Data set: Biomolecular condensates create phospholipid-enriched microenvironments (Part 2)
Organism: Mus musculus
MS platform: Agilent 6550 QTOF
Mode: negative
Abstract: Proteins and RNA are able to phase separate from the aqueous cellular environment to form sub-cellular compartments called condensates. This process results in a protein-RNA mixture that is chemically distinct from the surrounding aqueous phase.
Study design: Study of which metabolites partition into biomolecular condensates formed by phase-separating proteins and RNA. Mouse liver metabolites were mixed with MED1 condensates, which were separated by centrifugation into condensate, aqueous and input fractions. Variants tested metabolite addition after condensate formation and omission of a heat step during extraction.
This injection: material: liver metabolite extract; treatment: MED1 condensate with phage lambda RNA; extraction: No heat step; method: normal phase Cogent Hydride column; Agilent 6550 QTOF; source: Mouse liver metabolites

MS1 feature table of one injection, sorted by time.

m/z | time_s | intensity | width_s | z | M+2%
698.288 | 80 | 2.6e4 | 5 | - | -
495.304 | 80 | 2.2e4 | 4 | - | -
405.009 | 80 | 2.0e4 | 27 | - | -
407.008 | 80 | 1.7e4 | 26 | - | -
401.009 | 80 | 1.6e4 | 91 | - | -
324.999 | 80 | 1.5e4 | 16 | - | -
302.009 | 80 | 1.3e4 | 9 | - | -
363.006 | 80 | 1.2e4 | 24 | - | -
332.014 | 80 | 1.2e4 | 6 | - | -
481.222 | 81 | 2.8e4 | 5 | - | -
435.002 | 81 | 2.6e4 | 81 | - | -
317.045 | 81 | 2.2e4 | 8 | - | -
513.014 | 81 | 1.7e4 | 91 | - | -
274.998 | 81 | 1.5e4 | 20 | - | -
319.000 | 81 | 1.4e4 | 25 | - | -
497.285 | 81 | 1.4e4 | 6 | - | -
271.001 | 81 | 1.2e4 | 6 | - | -
641.598 | 81 | 1.2e4 | 7 | - | -
595.448 | 82 | 3.5e4 | 6 | - | -
242.990 | 82 | 2.6e4 | 20 | - | -
501.443 | 82 | 2.2e4 | 4 | - | -
487.427 | 82 | 2.0e4 | 4 | - | -
585.536 | 82 | 2.0e4 | 26 | - | -
543.489 | 82 | 2.0e4 | 9 | - | -
529.475 | 82 | 1.9e4 | 8 | - | -
515.456 | 82 | 1.8e4 | 4 | - | -
571.520 | 82 | 1.7e4 | 9 | - | -
771.517 | 82 | 1.7e4 | 9 | - | -
613.567 | 82 | 1.4e4 | 8 | - | -
329.006 | 82 | 1.1e4 | 6 | - | -
503.003 | 83 | 1.5e4 | 24 | - | -
275.023 | 83 | 1.4e4 | 16 | - | -
323.002 | 83 | 1.4e4 | 16 | - | -
299.002 | 83 | 1.1e4 | 12 | - | -
599.476 | 84 | 3.3e4 | 5 | - | -
577.482 | 84 | 3.2e4 | 5 | - | -
356.139 | 84 | 2.5e4 | 4 | - | -
489.278 | 84 | 2.0e4 | 8 | - | -
421.005 | 84 | 1.4e4 | 50 | - | -
575.467 | 85 | 3.3e4 | 4 | - | -
339.143 | 85 | 2.7e4 | 5 | - | -
138.020 | 86 | 4.2e4 | 5 | - | -
393.175 | 86 | 3.6e4 | 5 | - | -
397.332 | 86 | 2.7e4 | 4 | - | -
572.483 | 86 | 1.9e4 | 4 | - | -
375.003 | 86 | 1.3e4 | 22 | - | -
415.248 | 87 | 3.7e4 | 6 | - | -
369.301 | 87 | 3.5e4 | 5 | - | -
414.243 | 87 | 2.9e4 | 5 | - | -
520.022 | 87 | 1.9e4 | 6 | - | -
280.992 | 87 | 1.6e4 | 15 | - | -
341.270 | 88 | 3.9e4 | 7 | - | -
535.248 | 88 | 3.1e4 | 9 | - | -
355.285 | 88 | 3.1e4 | 5 | - | -
278.153 | 88 | 2.8e4 | 5 | - | -
387.231 | 88 | 2.0e4 | 4 | - | -
307.003 | 88 | 1.6e4 | 42 | - | -
527.318 | 88 | 1.6e4 | 22 | - | -
352.009 | 88 | 1.5e4 | 39 | - | -
475.012 | 88 | 1.4e4 | 25 | - | -
457.011 | 88 | 1.4e4 | 32 | - | -
213.056 | 88 | 1.3e4 | 4 | - | -
866.506 | 88 | 1.3e4 | 4 | - | -
537.246 | 88 | 1.2e4 | 5 | - | -
253.051 | 89 | 4.5e4 | 6 | - | -
309.171 | 89 | 3.9e4 | 5 | - | -
551.242 | 89 | 3.7e4 | 8 | - | -
547.185 | 89 | 2.1e4 | 4 | - | -
269.003 | 89 | 1.5e4 | 11 | - | -
248.582 | 89 | 1.5e4 | 9 | - | -
341.227 | 89 | 1.2e4 | 4 | - | -
313.239 | 90 | 4.2e4 | 7 | - | -
269.140 | 90 | 2.8e4 | 4 | - | -
299.223 | 90 | 1.9e4 | 4 | - | -
357.006 | 90 | 1.5e4 | 36 | - | -
449.178 | 90 | 1.5e4 | 4 | - | -
387.006 | 90 | 1.5e4 | 29 | - | -
497.279 | 90 | 1.5e4 | 15 | - | -
507.288 | 91 | 4.8e4 | 9 | - | -
285.207 | 91 | 2.4e4 | 6 | - | -
426.216 | 91 | 2.1e4 | 9 | - | -
521.263 | 91 | 2.0e4 | 9 | - | -
481.281 | 91 | 1.8e4 | 9 | - | -
397.004 | 91 | 1.7e4 | 72 | - | -
320.997 | 91 | 1.6e4 | 9 | - | -
271.192 | 91 | 1.5e4 | 4 | - | -
297.003 | 91 | 1.3e4 | 12 | - | -
361.008 | 91 | 1.3e4 | 19 | - | -
332.013 | 91 | 1.1e4 | 10 | - | -
388.298 | 92 | 3.0e4 | 5 | - | -
218.965 | 92 | 2.1e4 | 31 | - | -
353.002 | 92 | 2.0e4 | 29 | - | -
210.986 | 92 | 1.8e4 | 4 | - | -
302.012 | 92 | 1.5e4 | 31 | - | -
270.996 | 92 | 1.5e4 | 9 | - | -
306.032 | 92 | 1.3e4 | 9 | - | -
207.003 | 92 | 1.3e4 | 17 | - | -
655.614 | 92 | 1.3e4 | 9 | - | -
331.001 | 92 | 1.2e4 | 23 | - | -
138.985 | 92 | 1.2e4 | 6 | - | -
250.997 | 92 | 1.2e4 | 13 | - | -
777.026 | 92 | 1.1e4 | 8 | - | -
126.905 | 92 | 1.1e4 | 10 | - | -
320.004 | 92 | 1.1e4 | 8 | - | -
500.016 | 92 | 1.1e4 | 10 | - | -
396.008 | 92 | 1.0e4 | 8 | - | -
453.248 | 93 | 4.9e4 | 4 | - | -
404.293 | 93 | 3.4e4 | 11 | - | -
302.999 | 93 | 1.8e4 | 12 | - | -
189.056 | 93 | 1.8e4 | 4 | - | -
268.985 | 93 | 1.7e4 | 11 | - | -
509.009 | 93 | 1.5e4 | 10 | - | -
439.007 | 93 | 1.3e4 | 22 | - | -
246.996 | 93 | 1.2e4 | 7 | - | -
819.028 | 93 | 1.1e4 | 9 | - | -
403.066 | 94 | 4.0e4 | 9 | - | -
437.138 | 94 | 3.8e4 | 7 | - | -
451.298 | 94 | 3.7e4 | 7 | - | -
427.243 | 94 | 2.7e4 | 5 | - | -
491.289 | 94 | 2.4e4 | 10 | - | -
153.005 | 94 | 2.0e4 | 4 | - | -
326.026 | 94 | 1.8e4 | 22 | - | -
453.295 | 94 | 1.7e4 | 5 | - | -
447.007 | 94 | 1.4e4 | 21 | - | -
445.007 | 94 | 1.2e4 | 32 | - | -
247.093 | 94 | 1.2e4 | 8 | - | -
508.033 | 94 | 1.2e4 | 7 | - | -
821.030 | 94 | 1.1e4 | 11 | - | -
795.026 | 94 | 1.1e4 | 7 | - | -
465.286 | 95 | 4.4e4 | 7 | - | -
399.180 | 95 | 3.0e4 | 8 | - | -
467.293 | 95 | 2.7e4 | 7 | - | -
473.329 | 95 | 2.6e4 | 4 | - | -
375.982 | 95 | 2.4e4 | 22 | - | -
313.002 | 95 | 2.2e4 | 68 | - | -
426.990 | 95 | 1.9e4 | 11 | - | -
493.296 | 95 | 1.8e4 | 12 | - | -
355.152 | 95 | 1.6e4 | 14 | - | -
173.057 | 95 | 1.6e4 | 9 | - | -
435.083 | 95 | 1.5e4 | 20 | - | -
135.971 | 95 | 1.4e4 | 11 | - | -
188.000 | 95 | 1.4e4 | 11 | - | -
455.208 | 95 | 1.4e4 | 4 | - | -
669.631 | 95 | 1.2e4 | 10 | - | -
406.307 | 96 | 4.1e4 | 5 | - | -
457.221 | 96 | 3.5e4 | 10 | - | -
420.288 | 96 | 3.0e4 | 9 | - | -
411.181 | 96 | 2.0e4 | 7 | - | -
309.102 | 96 | 1.9e4 | 42 | - | -
236.000 | 96 | 1.6e4 | 12 | - | -
613.568 | 96 | 1.6e4 | 12 | - | -
431.088 | 96 | 1.6e4 | 21 | - | -
429.009 | 96 | 1.5e4 | 84 | - | -
393.998 | 96 | 1.5e4 | 24 | - | -
212.931 | 96 | 1.4e4 | 10 | - | -
599.549 | 96 | 1.4e4 | 25 | - | -
459.221 | 96 | 1.4e4 | 6 | - | -
571.517 | 96 | 1.4e4 | 12 | - | -
627.582 | 96 | 1.3e4 | 11 | - | -
525.281 | 96 | 1.3e4 | 6 | - | -
416.088 | 96 | 1.3e4 | 10 | - | -
683.645 | 96 | 1.3e4 | 7 | - | -
110.899 | 97 | 4.6e4 | 22 | - | -
593.369 | 97 | 4.0e4 | 5 | - | -
92.928 | 97 | 3.7e4 | 20 | - | -
381.183 | 97 | 2.8e4 | 4 | - | -
94.925 | 97 | 2.5e4 | 19 | - | -
639.409 | 97 | 2.5e4 | 6 | - | -
523.284 | 97 | 2.1e4 | 8 | - | -
215.067 | 97 | 1.7e4 | 13 | - | -
235.954 | 97 | 1.5e4 | 9 | - | -
222.950 | 97 | 1.4e4 | 7 | - | -
383.180 | 97 | 1.3e4 | 4 | - | -
641.599 | 97 | 1.3e4 | 10 | - | -
469.222 | 97 | 1.3e4 | 5 | - | -
172.958 | 98 | 2.4e4 | 16 | - | -
328.169 | 98 | 2.3e4 | 31 | - | -
211.932 | 98 | 2.0e4 | 13 | - | -
487.316 | 98 | 1.6e4 | 11 | - | -
286.913 | 98 | 1.3e4 | 5 | - | -
140.978 | 99 | 2.7e4 | 8 | - | -
142.974 | 99 | 2.6e4 | 7 | - | -
245.103 | 99 | 2.5e4 | 5 | - | -
591.354 | 99 | 1.7e4 | 5 | - | -
195.978 | 99 | 1.5e4 | 4 | - | -
617.368 | 99 | 1.4e4 | 5 | - | -
153.000 | 99 | 1.4e4 | 4 | - | -
89.970 | 99 | 1.4e4 | 5 | - | -
955.980 | 99 | 1.4e4 | 31 | - | -
193.982 | 99 | 1.2e4 | 4 | - | -
112.896 | 99 | 1.1e4 | 5 | - | -
194.906 | 100 | 4.8e4 | 8 | - | -
312.909 | 100 | 3.3e4 | 5 | - | -
198.955 | 100 | 2.2e4 | 7 | - | -
87.972 | 100 | 1.9e4 | 7 | - | -
268.902 | 100 | 1.3e4 | 4 | - | -
471.233 | 100 | 1.2e4 | 5 | - | -
396.019 | 101 | 4.6e4 | 5 | - | -
637.392 | 101 | 2.0e4 | 9 | - | -
365.008 | 101 | 1.4e4 | 24 | - | -
